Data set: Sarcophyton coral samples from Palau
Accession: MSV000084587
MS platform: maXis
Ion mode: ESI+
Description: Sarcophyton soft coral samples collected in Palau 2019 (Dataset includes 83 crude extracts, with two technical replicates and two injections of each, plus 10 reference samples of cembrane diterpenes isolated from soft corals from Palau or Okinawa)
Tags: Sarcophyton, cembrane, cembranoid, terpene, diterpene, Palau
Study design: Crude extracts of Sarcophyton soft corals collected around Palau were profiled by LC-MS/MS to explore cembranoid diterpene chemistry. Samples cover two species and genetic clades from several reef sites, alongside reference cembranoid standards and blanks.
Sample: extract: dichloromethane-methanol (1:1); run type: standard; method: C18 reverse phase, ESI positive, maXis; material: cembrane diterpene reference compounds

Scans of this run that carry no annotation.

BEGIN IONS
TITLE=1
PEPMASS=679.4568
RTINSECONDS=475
375.2057 100
677.4416 49
343.2129 30
679.4536 26
376.2084 20
357.1946 19
359.2100 18
373.1879 18
676.4318 12
344.2149 8
END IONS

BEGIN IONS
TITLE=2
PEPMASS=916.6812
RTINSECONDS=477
916.6821 100
510.3878 69
104.0759 41
511.3908 13
184.0541 13
548.5396 9
433.3000 7
914.6641 7
899.6656 7
572.3601 6
END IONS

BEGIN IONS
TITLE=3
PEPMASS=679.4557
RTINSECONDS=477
375.2084 100
677.4382 63
373.1839 47
679.4548 43
359.2106 41
343.2136 28
357.1986 25
676.4214 23
376.2137 23
341.1993 21
END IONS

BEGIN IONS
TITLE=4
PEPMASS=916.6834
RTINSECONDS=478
916.6823 100
510.3864 43
104.0768 42
184.0517 26
511.3867 11
492.3716 8
898.6819 7
368.0416 6
548.5419 6
899.6890 5
END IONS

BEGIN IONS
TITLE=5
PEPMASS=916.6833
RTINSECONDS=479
916.6821 100
104.0768 40
510.3908 36
184.0538 21
511.3884 14
548.5402 10
572.3493 7
898.6735 7
226.9325 6
492.3776 6
END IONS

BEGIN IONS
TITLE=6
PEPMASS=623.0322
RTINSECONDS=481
623.0317 100
540.0038 81
477.9851 29
558.0153 28
475.9901 19
393.9633 19
455.9830 17
415.9670 12
413.9698 12
331.9437 11
END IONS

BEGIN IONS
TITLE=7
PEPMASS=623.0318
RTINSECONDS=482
623.0316 100
540.0038 85
477.9859 34
558.0159 24
475.9898 19
393.9629 18
455.9845 15
413.9702 12
415.9660 11
331.9427 10
END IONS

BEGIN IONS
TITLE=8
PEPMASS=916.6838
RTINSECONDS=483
916.6832 100
510.3875 56
104.0759 54
184.0495 21
511.3928 15
530.5204 7
512.3967 7
105.0787 6
898.6749 6
572.3439 4
END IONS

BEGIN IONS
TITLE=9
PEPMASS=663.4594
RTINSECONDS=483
661.4441 100
357.1958 82
663.4597 80
359.2105 69
660.4367 29
341.2005 26
343.2162 23
358.1976 20
622.0340 17
163.0509 11
END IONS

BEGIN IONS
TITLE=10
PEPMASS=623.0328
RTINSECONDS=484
623.0321 100
540.0038 85
477.9838 30
558.0157 27
393.9627 19
475.9889 18
455.9825 16
413.9700 13
331.9431 13
415.9664 11
END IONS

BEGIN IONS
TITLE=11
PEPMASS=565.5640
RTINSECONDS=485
310.2984 100
282.2644 75
283.2664 25
299.2949 23
311.3017 20
281.2840 18
327.3257 17
309.3154 14
226.9354 9
158.9389 8
END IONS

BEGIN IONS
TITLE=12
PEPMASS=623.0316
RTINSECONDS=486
623.0320 100
540.0036 89
477.9836 33
558.0150 27
393.9628 21
475.9893 19
455.9832 19
413.9701 15
415.9645 12
541.0057 11
END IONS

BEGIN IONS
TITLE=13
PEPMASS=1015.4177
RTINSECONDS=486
1015.4122 100
710.4470 5
693.4359 4
226.9352 4
376.2122 4
631.4827 4
665.4715 4
216.8977 4
540.8507 4
694.4327 3
END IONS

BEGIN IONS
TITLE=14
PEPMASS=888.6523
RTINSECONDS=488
888.6537 100
104.0766 48
482.3571 36
510.3878 28
184.0521 21
870.6434 11
483.3630 10
511.3889 9
871.6568 7
544.3042 6
END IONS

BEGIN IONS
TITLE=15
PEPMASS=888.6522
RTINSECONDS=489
888.6481 100
104.0767 58
482.3554 31
184.0518 23
510.3919 21
511.3944 11
870.6268 11
86.0624 9
483.3586 9
492.3870 8
END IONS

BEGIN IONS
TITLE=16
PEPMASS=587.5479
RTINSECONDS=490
587.5474 100
558.0133 13
184.8689 9
147.0898 7
346.7875 7
585.3257 5
233.0284 4
173.1078 4
201.1428 4
151.0850 3
END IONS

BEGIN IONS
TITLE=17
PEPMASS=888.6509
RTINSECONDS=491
888.6484 100
104.0761 63
510.3886 30
482.3593 26
184.0523 22
870.6456 10
511.3916 8
544.3093 8
572.3557 8
483.3548 7
END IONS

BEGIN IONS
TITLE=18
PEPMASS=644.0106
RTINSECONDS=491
520.5059 100
264.2477 94
502.4982 65
518.4919 58
641.4165 55
341.1979 54
184.8667 50
304.8954 48
519.4941 41
644.0085 41
END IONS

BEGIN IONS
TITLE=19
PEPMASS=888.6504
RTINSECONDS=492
888.6523 100
104.0756 58
184.0526 29
510.3884 24
482.3568 22
483.3591 11
544.3185 10
520.5040 9
870.6464 7
511.4011 7
END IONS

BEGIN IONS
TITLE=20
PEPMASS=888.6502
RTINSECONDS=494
888.6479 100
104.0753 38
510.3837 24
184.0516 21
482.3567 20
511.3904 12
870.6425 11
871.6492 6
520.5215 5
185.0542 4
END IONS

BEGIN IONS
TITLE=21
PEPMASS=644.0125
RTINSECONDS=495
502.4934 100
644.0138 86
327.2145 84
503.5005 82
343.2145 77
343.1792 73
520.5031 64
121.0754 63
518.4875 58
642.4276 56
END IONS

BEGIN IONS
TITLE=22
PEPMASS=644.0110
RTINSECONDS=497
341.1996 100
264.2529 56
518.4865 55
641.4302 55
502.4773 37
339.1822 35
95.0540 34
519.4872 31
184.8684 28
520.5088 26
END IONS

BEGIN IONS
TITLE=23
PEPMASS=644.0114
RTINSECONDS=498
264.2527 100
520.5087 97
502.4990 94
518.4865 88
343.2129 87
642.4327 70
521.5098 64
641.4219 62
341.1965 57
503.5019 56
END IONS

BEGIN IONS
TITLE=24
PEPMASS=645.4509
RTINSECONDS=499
645.4504 100
643.4278 26
502.4986 18
343.1786 15
520.5062 10
325.2027 8
343.2150 8
521.5088 8
522.5261 7
344.1808 7
END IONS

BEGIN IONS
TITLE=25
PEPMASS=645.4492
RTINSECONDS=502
645.4489 100
343.1777 41
643.4274 27
520.5058 12
344.1819 10
184.8655 9
341.1979 9
503.4993 6
500.4840 5
327.2186 5
END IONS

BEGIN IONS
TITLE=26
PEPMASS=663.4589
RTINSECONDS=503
663.4585 100
661.4472 63
343.2126 41
357.1902 16
359.2049 12
622.0296 11
327.2185 11
661.3975 8
361.1882 8
660.4323 8
END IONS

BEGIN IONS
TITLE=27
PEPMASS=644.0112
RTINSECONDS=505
502.4921 100
341.1976 83
264.2541 67
518.4839 48
521.5071 44
520.5053 42
343.2069 41
500.4749 40
522.5220 34
641.4253 30
END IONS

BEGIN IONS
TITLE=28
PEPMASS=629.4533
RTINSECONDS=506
629.4529 100
184.8700 7
446.7068 6
627.4460 5
333.1583 4
200.9389 4
END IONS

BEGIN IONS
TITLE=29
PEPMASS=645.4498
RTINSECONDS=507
341.1988 100
645.4480 84
327.2191 39
342.2017 39
323.1873 37
643.4319 29
520.5087 13
324.1911 12
343.2094 10
328.2225 8
END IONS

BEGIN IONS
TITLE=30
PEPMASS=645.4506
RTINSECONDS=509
645.4503 100
341.1989 65
323.1858 43
643.4347 28
327.2171 19
342.2031 14
520.5032 12
500.4799 10
328.2220 10
518.4925 9
END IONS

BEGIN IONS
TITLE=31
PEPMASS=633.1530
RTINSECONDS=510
633.1492 100
631.4675 7
630.4590 2
346.7752 1
184.8748 1
243.1598 1
163.0920 1
629.4564 1
357.0563 1
363.1696 1
END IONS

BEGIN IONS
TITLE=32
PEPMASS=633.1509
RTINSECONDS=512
633.1495 100
631.4618 6
630.4559 4
357.0578 3
361.0209 2
331.1785 2
133.0754 2
128.9290 2
226.8586 2
356.0589 2
END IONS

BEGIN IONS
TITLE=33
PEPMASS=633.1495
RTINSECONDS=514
633.1483 100
631.4777 28
184.8659 13
630.4169 7
294.8557 7
630.4624 7
211.1337 7
327.2167 7
242.8299 6
358.0638 6
END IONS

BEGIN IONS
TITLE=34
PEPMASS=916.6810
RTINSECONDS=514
916.6798 100
104.0766 43
510.3901 42
511.3927 30
184.0520 28
548.5417 11
572.3577 10
226.9322 9
898.6593 8
166.0390 7
END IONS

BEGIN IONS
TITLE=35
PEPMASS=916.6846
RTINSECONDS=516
916.6800 100
104.0765 61
510.3881 31
184.0508 19
511.3872 14
898.6735 13
572.3451 10
184.8674 9
548.5271 8
284.8046 6
END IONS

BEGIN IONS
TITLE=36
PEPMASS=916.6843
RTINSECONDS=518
916.6842 100
104.0762 38
510.3875 38
184.0523 18
511.3936 17
512.4019 8
655.5636 7
914.6552 6
199.1269 6
330.8120 5
END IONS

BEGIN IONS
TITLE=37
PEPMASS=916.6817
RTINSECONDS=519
916.6833 100
510.3888 49
104.0777 34
184.0519 17
898.6632 15
511.3884 12
492.3758 9
548.5361 8
572.3561 7
86.0637 7
END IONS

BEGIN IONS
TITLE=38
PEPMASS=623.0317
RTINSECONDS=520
623.0317 100
540.0040 79
477.9853 32
558.0160 23
393.9628 18
455.9825 17
475.9894 16
415.9662 12
413.9710 11
331.9430 9
END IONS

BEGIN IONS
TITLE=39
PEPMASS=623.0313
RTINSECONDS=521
623.0311 100
540.0038 88
477.9846 32
558.0148 31
475.9896 19
393.9629 18
455.9825 15
413.9699 11
415.9649 10
541.0046 10
END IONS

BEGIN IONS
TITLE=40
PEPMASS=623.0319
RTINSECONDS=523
623.0318 100
540.0042 79
477.9847 32
558.0145 29
475.9886 20
393.9626 17
455.9820 15
541.0084 11
413.9704 10
415.9662 10
END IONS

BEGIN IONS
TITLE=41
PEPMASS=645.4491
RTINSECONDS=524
645.4506 100
643.4343 64
341.1971 55
343.2150 51
518.4919 24
342.2050 20
344.2183 17
299.2225 17
500.4860 16
520.5048 16
END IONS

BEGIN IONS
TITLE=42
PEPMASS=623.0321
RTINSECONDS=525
623.0322 100
540.0036 78
477.9850 30
558.0157 27
475.9897 17
393.9644 14
455.9835 14
413.9704 10
415.9669 10
331.9439 10
END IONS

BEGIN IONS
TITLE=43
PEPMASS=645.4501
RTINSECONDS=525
645.4486 100
343.2168 46
341.1982 46
500.4791 26
264.2520 25
299.2217 24
643.4307 23
520.5057 21
343.1783 16
502.4992 15
END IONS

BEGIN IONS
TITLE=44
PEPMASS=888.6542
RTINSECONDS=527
888.6451 100
510.3877 44
104.0775 39
482.3589 34
184.0515 28
701.6122 18
483.3666 12
511.3885 8
886.6179 7
464.3418 7
END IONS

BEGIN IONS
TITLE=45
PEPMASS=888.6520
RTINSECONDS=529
888.6517 100
104.0763 42
510.3834 32
482.3551 24
184.0524 24
701.6389 7
702.6052 7
284.8018 6
871.6288 6
870.6528 6
END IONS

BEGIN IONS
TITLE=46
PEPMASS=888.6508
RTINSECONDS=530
888.6481 100
104.0757 44
510.3896 29
482.3633 20
184.0511 18
701.6045 18
511.4003 16
483.3636 11
572.3412 9
512.3932 6
END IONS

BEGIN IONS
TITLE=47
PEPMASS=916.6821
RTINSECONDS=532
916.6832 100
510.3895 49
104.0753 43
184.0512 10
511.3924 10
492.3833 9
446.7094 9
154.9880 8
339.1776 8
346.7800 7
END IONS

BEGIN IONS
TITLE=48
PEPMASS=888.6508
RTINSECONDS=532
888.6508 100
104.0769 58
184.0511 36
482.3585 26
510.3869 20
511.3969 14
483.3569 9
870.6494 9
701.6021 8
886.6340 8
END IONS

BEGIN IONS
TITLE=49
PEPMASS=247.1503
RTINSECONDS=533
124.0591 100
148.0621 20
165.0908 11
107.0304 9
109.0437 7
135.9453 6
125.0606 5
END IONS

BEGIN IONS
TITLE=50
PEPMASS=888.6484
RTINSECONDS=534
888.6522 100
184.0516 34
510.3890 27
104.0764 27
482.3501 19
343.2113 10
483.3680 9
511.3865 8
284.7965 7
702.6124 7
END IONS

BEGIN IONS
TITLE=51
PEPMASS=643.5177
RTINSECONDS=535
518.4885 100
500.4804 60
341.1981 33
357.1943 30
519.4944 28
262.2376 27
520.5059 19
501.4820 18
280.2497 16
245.2109 10
END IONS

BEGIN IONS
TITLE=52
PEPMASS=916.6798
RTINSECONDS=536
916.6821 100
510.3892 52
104.0769 35
184.0504 27
511.3895 24
259.1571 14
899.6707 9
293.1229 8
898.6736 8
223.0799 7
END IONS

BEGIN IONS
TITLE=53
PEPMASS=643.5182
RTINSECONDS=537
518.4896 100
500.4775 61
519.4942 42
357.1947 37
262.2404 35
520.5051 32
341.1986 29
501.4844 25
184.8678 19
641.4238 14
END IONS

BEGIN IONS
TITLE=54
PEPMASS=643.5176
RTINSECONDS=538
518.4897 100
500.4803 54
262.2376 44
519.4905 36
357.1950 27
501.4822 26
520.4995 19
280.2506 17
341.1955 16
263.2412 13
END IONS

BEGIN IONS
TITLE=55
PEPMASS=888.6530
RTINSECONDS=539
888.6503 100
184.0520 51
104.0759 37
510.3891 34
482.3611 33
870.6397 12
343.2114 11
871.6417 11
886.6281 11
702.6059 10
END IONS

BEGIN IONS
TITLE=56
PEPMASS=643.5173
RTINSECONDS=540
357.1961 100
500.4797 72
518.4870 62
262.2387 39
501.4808 27
519.4999 19
280.2498 19
341.1958 12
184.8666 10
264.2527 9
END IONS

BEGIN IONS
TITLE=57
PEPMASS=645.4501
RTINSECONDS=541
357.1964 100
500.4797 97
262.2383 80
518.4926 71
645.4490 68
519.4949 46
501.4825 28
358.1992 25
643.4357 24
280.2499 22
END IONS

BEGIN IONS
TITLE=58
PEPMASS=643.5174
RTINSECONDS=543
500.4794 100
518.4899 99
262.2375 66
357.1939 39
501.4836 38
519.4940 37
280.2505 37
184.8663 23
520.4975 16
502.4900 13
END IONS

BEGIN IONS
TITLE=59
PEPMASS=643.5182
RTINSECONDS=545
518.4888 100
500.4782 96
262.2376 70
519.4945 47
501.4835 39
280.2494 24
502.4821 13
341.1966 13
520.4994 13
357.1941 11
END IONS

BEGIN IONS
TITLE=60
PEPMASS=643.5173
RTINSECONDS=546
518.4894 100
500.4803 87
262.2383 47
519.4928 38
280.2489 34
501.4851 29
263.2420 15
520.5012 14
357.1968 10
502.4912 9
END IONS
